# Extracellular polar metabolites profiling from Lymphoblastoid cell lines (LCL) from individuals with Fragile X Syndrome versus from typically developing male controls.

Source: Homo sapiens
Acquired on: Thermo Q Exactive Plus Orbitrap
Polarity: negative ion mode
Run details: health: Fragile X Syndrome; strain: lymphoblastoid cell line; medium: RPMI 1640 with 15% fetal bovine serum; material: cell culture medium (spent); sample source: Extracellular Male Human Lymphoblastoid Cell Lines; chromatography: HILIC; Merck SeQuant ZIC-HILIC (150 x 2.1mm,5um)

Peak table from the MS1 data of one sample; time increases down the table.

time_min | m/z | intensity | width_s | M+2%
10.38 | 166.061 | 1.2e5 | 17 | -
10.38 | 150.030 | 1.2e5 | 28 | -
10.38 | 160.062 | 1.1e5 | 20 | -
10.38 | 164.045 | 1.1e5 | 20 | -
10.38 | 185.082 | 1.1e5 | 12 | -
10.38 | 191.057 | 1.1e5 | 7 | -
10.38 | 120.019 | 1.0e5 | 12 | -
10.38 | 161.082 | 9.9e4 | 19 | -
10.38 | 94.003 | 9.9e4 | 6 | -
10.38 | 147.030 | 9.6e4 | 7 | -
10.38 | 188.057 | 9.6e4 | 20 | -
10.38 | 203.093 | 9.5e4 | 7 | -
10.38 | 108.055 | 9.5e4 | 20 | -
10.38 | 178.061 | 9.4e4 | 7 | -
10.38 | 135.030 | 9.1e4 | 15 | -
10.38 | 199.073 | 8.8e4 | 6 | -
10.38 | 138.030 | 8.3e4 | 25 | -
10.38 | 96.055 | 8.3e4 | 9 | -
10.38 | 174.078 | 8.2e4 | 9 | -
10.38 | 164.082 | 7.8e4 | 39 | -
10.38 | 205.072 | 7.7e4 | 7 | -
10.38 | 162.077 | 7.5e4 | 9 | -
10.38 | 151.061 | 7.5e4 | 7 | -
10.38 | 89.013 | 7.4e4 | 38 | -
10.38 | 140.045 | 7.4e4 | 10 | -
10.38 | 135.066 | 7.0e4 | 19 | -
10.38 | 158.035 | 7.0e4 | 26 | -
10.38 | 104.024 | 7.0e4 | 6 | -
10.38 | 191.093 | 6.9e4 | 19 | -
10.38 | 155.035 | 6.8e4 | 19 | -
10.38 | 137.046 | 6.8e4 | 4 | -
10.38 | 165.077 | 6.4e4 | 39 | -
10.38 | 193.072 | 6.3e4 | 19 | -
10.38 | 135.019 | 6.1e4 | 19 | -
10.38 | 176.082 | 5.8e4 | 19 | -
10.38 | 188.093 | 5.8e4 | 6 | -
10.38 | 76.003 | 5.5e4 | 6 | -
10.38 | 98.035 | 5.4e4 | 29 | -
10.38 | 176.057 | 5.3e4 | 15 | -
10.38 | 170.046 | 5.0e4 | 6 | -
10.38 | 79.029 | 5.0e4 | 6 | -
10.38 | 203.057 | 5.0e4 | 28 | -
10.38 | 232.083 | 4.9e4 | 6 | -
10.38 | 223.073 | 4.9e4 | 26 | -
10.38 | 217.072 | 4.8e4 | 7 | -
10.38 | 177.041 | 4.8e4 | 25 | -
10.38 | 153.029 | 4.6e4 | 10 | -
10.38 | 126.018 | 4.6e4 | 9 | -
10.38 | 162.030 | 4.4e4 | 13 | -
10.38 | 215.093 | 4.4e4 | 12 | -
10.40 | 440.132 | 2.1e5 | 13 | 3
10.45 | 224.915 | 5.9e4 | 29 | -
10.52 | 146.045 | 3.1e5 | 15 | -
10.52 | 158.943 | 1.0e5 | 41 | -
10.52 | 220.899 | 9.8e4 | 42 | -
10.52 | 190.035 | 8.3e4 | 15 | -
10.52 | 138.030 | 6.9e4 | 31 | -
10.55 | 195.905 | 4.1e5 | 38 | -
10.55 | 272.883 | 3.9e5 | 33 | -
10.55 | 260.892 | 8.4e4 | 31 | -
10.55 | 139.039 | 6.3e4 | 12 | -
10.55 | 199.073 | 5.0e4 | 10 | -
10.55 | 185.046 | 4.5e4 | 10 | -
10.55 | 188.093 | 4.4e4 | 7 | -
10.55 | 203.057 | 4.4e4 | 16 | -
10.57 | 147.030 | 6.6e4 | 13 | -
10.60 | 187.024 | 6.3e4 | 13 | -
10.60 | 350.861 | 5.4e4 | 26 | -
10.60 | 231.006 | 4.5e4 | 6 | -
10.62 | 146.965 | 8.4e4 | 22 | -
10.62 | 273.883 | 8.3e4 | 32 | -
10.62 | 302.147 | 7.0e4 | 10 | -
10.62 | 99.044 | 4.5e4 | 20 | -
10.62 | 172.957 | 4.4e4 | 31 | -
10.64 | 192.911 | 1.6e5 | 38 | -
10.64 | 96.976 | 7.5e4 | 68 | -
10.67 | 205.035 | 1.3e5 | 19 | -
10.67 | 161.913 | 1.2e5 | 34 | -
10.67 | 201.135 | 1.1e5 | 17 | -
10.67 | 94.003 | 8.0e4 | 7 | -
10.67 | 135.030 | 7.3e4 | 6 | -
10.67 | 240.870 | 6.8e4 | 15 | -
10.67 | 98.035 | 4.8e4 | 9 | -
10.67 | 140.045 | 4.6e4 | 16 | -
10.67 | 90.922 | 4.6e4 | 70 | -
10.67 | 79.029 | 4.6e4 | 6 | -
10.69 | 217.853 | 8.2e4 | 35 | -
10.72 | 216.853 | 3.0e5 | 41 | -
10.72 | 294.831 | 2.3e5 | 38 | -
10.72 | 216.918 | 2.1e5 | 9 | -
10.72 | 194.901 | 6.3e4 | 9 | -
10.72 | 336.878 | 5.6e4 | 8 | -
10.74 | 296.820 | 2.8e5 | 5 | 3
10.74 | 194.936 | 1.6e5 | 10 | -
10.74 | 336.868 | 7.9e4 | 7 | -
10.74 | 115.919 | 7.4e4 | 42 | -
10.74 | 238.901 | 5.6e4 | 7 | -
10.74 | 287.008 | 5.4e4 | 10 | -
10.77 | 118.941 | 3.5e5 | 7 | -
10.77 | 79.956 | 1.2e5 | 6 | -
10.77 | 251.867 | 5.1e4 | 8 | -
10.79 | 268.997 | 3.4e5 | 14 | -
10.79 | 96.954 | 1.6e5 | 13 | -
10.79 | 250.837 | 1.4e5 | 11 | -
10.81 | 99.924 | 1.1e5 | 64 | -
10.82 | 576.758 | 5.2e4 | 19 | -
10.84 | 336.859 | 3.5e5 | 19 | -
10.84 | 197.885 | 3.1e5 | 19 | -
10.84 | 129.091 | 2.2e5 | 309 | -
10.84 | 136.050 | 1.6e5 | 6 | -
10.84 | 143.914 | 1.6e5 | 20 | -
10.84 | 456.808 | 1.4e5 | 18 | -
10.84 | 194.890 | 1.4e5 | 19 | -
10.84 | 218.905 | 1.3e5 | 20 | -
10.84 | 168.980 | 5.7e4 | 35 | -
10.84 | 262.835 | 5.5e4 | 13 | -
10.86 | 261.835 | 3.5e5 | 13 | -
10.86 | 96.962 | 3.3e5 | 15 | -
10.86 | 129.018 | 2.3e5 | 6 | -
10.86 | 257.845 | 2.3e5 | 14 | -
10.86 | 96.989 | 1.1e5 | 7 | -
10.86 | 314.877 | 7.4e4 | 16 | -
10.86 | 217.984 | 7.1e4 | 17 | -
10.86 | 96.950 | 6.5e4 | 6 | -
10.86 | 180.882 | 6.0e4 | 15 | -
10.86 | 164.115 | 5.5e4 | 31 | -
10.89 | 276.842 | 3.2e5 | 15 | 12
10.89 | 85.028 | 2.9e5 | 7 | -
10.89 | 195.926 | 1.9e5 | 15 | -
10.89 | 194.936 | 1.2e5 | 16 | -
10.89 | 314.864 | 9.6e4 | 15 | 27
10.89 | 236.883 | 7.4e4 | 13 | -
10.91 | 176.916 | 2.4e5 | 13 | -
10.91 | 160.062 | 9.2e4 | 6 | -
10.91 | 94.003 | 9.1e4 | 6 | -
10.91 | 198.880 | 8.8e4 | 19 | -
10.91 | 211.073 | 7.1e4 | 6 | -
10.91 | 434.813 | 6.4e4 | 15 | -
10.91 | 165.077 | 6.0e4 | 6 | -
10.91 | 218.976 | 5.4e4 | 16 | -
10.91 | 203.093 | 5.0e4 | 9 | -
10.91 | 153.066 | 4.7e4 | 6 | -
10.91 | 199.133 | 4.5e4 | 39 | -
10.94 | 174.936 | 3.2e5 | 20 | -
10.94 | 136.890 | 3.0e5 | 17 | -
10.94 | 135.894 | 1.2e5 | 17 | -
10.94 | 200.057 | 6.2e4 | 6 | -
10.94 | 169.051 | 5.2e4 | 6 | -
10.94 | 204.088 | 4.9e4 | 6 | -
10.94 | 254.894 | 4.6e4 | 12 | -
10.96 | 91.021 | 2.2e5 | 220 | -
10.96 | 137.023 | 9.4e4 | 22 | -
10.96 | 348.814 | 7.7e4 | 17 | -
10.96 | 137.891 | 4.9e4 | 6 | -
10.96 | 232.883 | 4.8e4 | 19 | -
10.96 | 131.070 | 4.7e4 | 7 | -
10.98 | 132.029 | 6.0e4 | 20 | -
10.98 | 97.057 | 4.4e4 | 13 | -
10.98 | 178.050 | 4.3e4 | 12 | -
10.99 | 353.899 | 1.5e5 | 8 | 5
11.01 | 170.889 | 5.7e4 | 19 | -
11.01 | 269.116 | 4.3e4 | 4 | -
11.03 | 184.954 | 1.1e5 | 9 | -
11.03 | 294.993 | 9.8e4 | 10 | -
11.06 | 304.067 | 2.0e5 | 9 | -
11.06 | 108.055 | 1.1e5 | 76 | -
11.06 | 140.045 | 9.4e4 | 7 | -
11.06 | 158.934 | 9.3e4 | 12 | -
11.06 | 104.024 | 8.1e4 | 7 | -
11.06 | 164.082 | 8.0e4 | 18 | -
11.06 | 216.853 | 7.0e4 | 15 | -
11.06 | 157.013 | 5.5e4 | 12 | -
11.06 | 238.891 | 4.9e4 | 6 | -
11.06 | 336.868 | 5.9e4 | 6 | -
11.08 | 150.066 | 3.5e5 | 45 | -
11.08 | 147.066 | 3.5e5 | 45 | -
11.08 | 81.044 | 3.4e5 | 26 | -
11.08 | 82.040 | 3.4e5 | 18 | -
11.08 | 110.035 | 3.3e5 | 7 | -
11.08 | 173.046 | 2.3e5 | 38 | -
11.08 | 138.066 | 1.9e5 | 18 | -
11.08 | 94.003 | 1.8e5 | 7 | -
11.08 | 150.030 | 1.5e5 | 9 | -
11.08 | 216.918 | 1.4e5 | 9 | -
11.08 | 138.030 | 1.4e5 | 7 | -
11.08 | 108.038 | 1.3e5 | 39 | -
11.08 | 135.030 | 1.3e5 | 7 | -
11.08 | 134.071 | 1.3e5 | 18 | -
11.08 | 174.077 | 1.2e5 | 7 | -
11.08 | 162.077 | 1.1e5 | 16 | -
11.08 | 158.035 | 1.1e5 | 7 | -
11.08 | 132.019 | 9.5e4 | 7 | -
11.08 | 165.077 | 9.5e4 | 7 | -
11.08 | 135.066 | 9.4e4 | 38 | -
11.08 | 98.035 | 9.2e4 | 22 | -
11.08 | 255.100 | 7.9e4 | 4 | -
11.08 | 170.046 | 7.5e4 | 7 | -
11.08 | 172.051 | 7.5e4 | 7 | -
11.08 | 132.039 | 7.2e4 | 4 | -
11.08 | 118.003 | 6.6e4 | 7 | -
